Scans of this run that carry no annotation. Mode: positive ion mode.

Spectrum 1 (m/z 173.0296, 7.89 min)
m (4-15%)	60.987 78.997 80.993 97.008 104.009 145.035 173.030
s (15-50%)	99.004 132.003
vs (50-100%)	122.019 150.014

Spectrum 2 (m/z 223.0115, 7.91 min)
w (0-4%)	119.053 156.974
m (4-15%)	55.055 71.991 174.985 178.035 181.986 194.991
s (15-50%)	114.037 158.970 199.996
vs (50-100%)	176.980

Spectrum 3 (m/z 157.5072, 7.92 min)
m (4-15%)	55.935 56.965 75.056 78.968 78.998 88.915 106.992 119.053 129.995 136.994 150.897
s (15-50%)	70.958 72.938 90.948 97.008 111.985 125.002 131.920 131.974 149.930
vs (50-100%)	55.055 113.964

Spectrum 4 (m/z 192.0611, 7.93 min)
w (0-4%)	117.057
m (4-15%)	55.055 56.965 68.953 82.014 110.009 118.035 123.014 123.040 123.964
s (15-50%)	68.983 86.993 100.025 105.003 146.030 151.035
vs (50-100%)	128.019

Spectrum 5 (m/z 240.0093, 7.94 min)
w (0-4%)	60.958 129.979
m (4-15%)	56.965 65.006 84.960 142.975 168.007 171.006 222.054
s (15-50%)	114.037 119.053 144.991 181.027
vs (50-100%)	55.055 71.991 199.038 240.010

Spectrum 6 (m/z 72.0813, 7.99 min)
w (0-4%)	56.050
m (4-15%)	57.058
s (15-50%)	55.055
vs (50-100%)	72.081

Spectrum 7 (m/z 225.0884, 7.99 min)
w (0-4%)	119.049 147.044 184.003
m (4-15%)	56.965 71.952 91.055 142.976 155.981 175.039 178.977 178.997 207.065
s (15-50%)	119.960 137.971 160.987
vs (50-100%)	101.950

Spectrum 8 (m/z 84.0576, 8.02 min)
s (15-50%)	56.050
vs (50-100%)	84.056

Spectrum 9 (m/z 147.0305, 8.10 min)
w (0-4%)	56.058 122.019
m (4-15%)	60.987 78.997 99.004 142.025 147.031
s (15-50%)	64.928 97.008 123.964
vs (50-100%)	124.015

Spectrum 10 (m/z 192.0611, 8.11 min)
m (4-15%)	68.953 68.983 82.014 110.009 118.035 123.014 123.964 151.035
s (15-50%)	86.993 100.025 105.004 146.030
vs (50-100%)	128.019

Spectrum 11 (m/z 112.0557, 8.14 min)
w (0-4%)	65.949 71.061 81.895
m (4-15%)	56.965 58.961 59.931 70.029 70.942 84.045 84.081 88.953 94.925 97.058 112.059
s (15-50%)	70.066 98.008 100.025
vs (50-100%)	80.035 89.002 89.040

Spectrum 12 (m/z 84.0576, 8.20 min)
w (0-4%)	67.030
s (15-50%)	56.050
vs (50-100%)	84.056

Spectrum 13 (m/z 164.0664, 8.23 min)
w (0-4%)	136.045 140.030
m (4-15%)	82.014 123.040 141.051
s (15-50%)	118.035
vs (50-100%)	100.025

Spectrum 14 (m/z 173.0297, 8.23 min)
m (4-15%)	60.987 78.998 80.993 90.904 97.008 104.009 145.035 173.030
s (15-50%)	99.004 132.004
vs (50-100%)	122.019 150.014

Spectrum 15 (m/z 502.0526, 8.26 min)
w (0-4%)	216.055 355.977
m (4-15%)	134.996 140.002 158.996 177.007 228.073 327.104
s (15-50%)	56.965 116.986 286.078 304.088 332.961
vs (50-100%)	98.976

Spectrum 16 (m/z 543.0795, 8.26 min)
w (0-4%)	270.083
m (4-15%)	134.996 140.002 158.996 177.007 327.104
s (15-50%)	56.965 116.986 286.078 304.088 332.961
vs (50-100%)	98.976

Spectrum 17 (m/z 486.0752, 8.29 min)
m (4-15%)	145.035 177.006 182.102 185.042 203.040 219.017 246.100 282.100
s (15-50%)	101.009 116.986 131.019 134.996 158.996 161.029 221.050 230.105 262.078 288.111 316.984
vs (50-100%)	119.019 143.019 270.100

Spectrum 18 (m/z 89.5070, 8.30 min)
m (4-15%)	61.048 71.069
s (15-50%)	72.081
vs (50-100%)	72.045

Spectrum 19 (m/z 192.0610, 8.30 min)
w (0-4%)	123.014 123.040 169.034
m (4-15%)	68.953 82.014 110.009 118.035 123.964 151.035
s (15-50%)	68.983 86.993 100.025 105.003 146.030
vs (50-100%)	128.019

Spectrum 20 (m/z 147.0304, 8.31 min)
w (0-4%)	56.058 99.004
m (4-15%)	60.987 64.928 78.997 122.019 123.964 142.025 147.031
s (15-50%)	97.008
vs (50-100%)	124.015

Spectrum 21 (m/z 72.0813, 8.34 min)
s (15-50%)	55.055 57.058
vs (50-100%)	72.081

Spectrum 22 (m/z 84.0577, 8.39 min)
w (0-4%)	60.046
s (15-50%)	56.050
vs (50-100%)	84.056

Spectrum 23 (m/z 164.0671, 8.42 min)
w (0-4%)	136.045 140.030
m (4-15%)	123.040 141.051
s (15-50%)	82.014 118.035
vs (50-100%)	100.025

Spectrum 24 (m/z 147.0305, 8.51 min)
w (0-4%)	56.058
m (4-15%)	60.987 78.997 119.069 122.019 142.025 147.031
s (15-50%)	64.928 97.008 123.964
vs (50-100%)	124.015

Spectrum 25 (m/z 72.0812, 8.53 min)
s (15-50%)	55.055 57.058
vs (50-100%)	72.081

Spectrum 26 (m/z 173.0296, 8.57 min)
w (0-4%)	90.904
m (4-15%)	60.987 78.997 80.993 97.008 104.009 145.035 173.030
s (15-50%)	99.004 132.004
vs (50-100%)	122.019 150.014

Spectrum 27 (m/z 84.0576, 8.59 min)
w (0-4%)	65.892 78.101
s (15-50%)	56.050
vs (50-100%)	84.056

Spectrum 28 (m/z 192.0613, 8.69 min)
w (0-4%)	123.014 123.040 123.964
m (4-15%)	68.953 69.070 82.014 110.009 118.035 128.053 146.030 151.035
s (15-50%)	68.983 86.993 100.025 105.003
vs (50-100%)	128.019

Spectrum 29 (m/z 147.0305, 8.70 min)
w (0-4%)	56.058 122.019
m (4-15%)	60.987 78.998 142.025 147.031
s (15-50%)	64.928 97.008 123.964
vs (50-100%)	124.015

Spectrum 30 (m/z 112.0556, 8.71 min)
m (4-15%)	56.965 58.962 59.931 61.964 63.948 77.017 79.997 84.056 84.081 84.928 99.040
s (15-50%)	70.066 98.008 100.025
vs (50-100%)	80.035 89.002 89.040

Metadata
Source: Arabidopsis thaliana
Acquired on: Q Exactive
Setting: ambient light
Treatment: wounding
Material: leaves
Time: 1 h after wounding
Method: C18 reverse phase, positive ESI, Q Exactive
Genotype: wild type (Col)
Extract: methanol-water (1:1)
Data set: Athaliana WT mutant 0-6h positive mode
Repository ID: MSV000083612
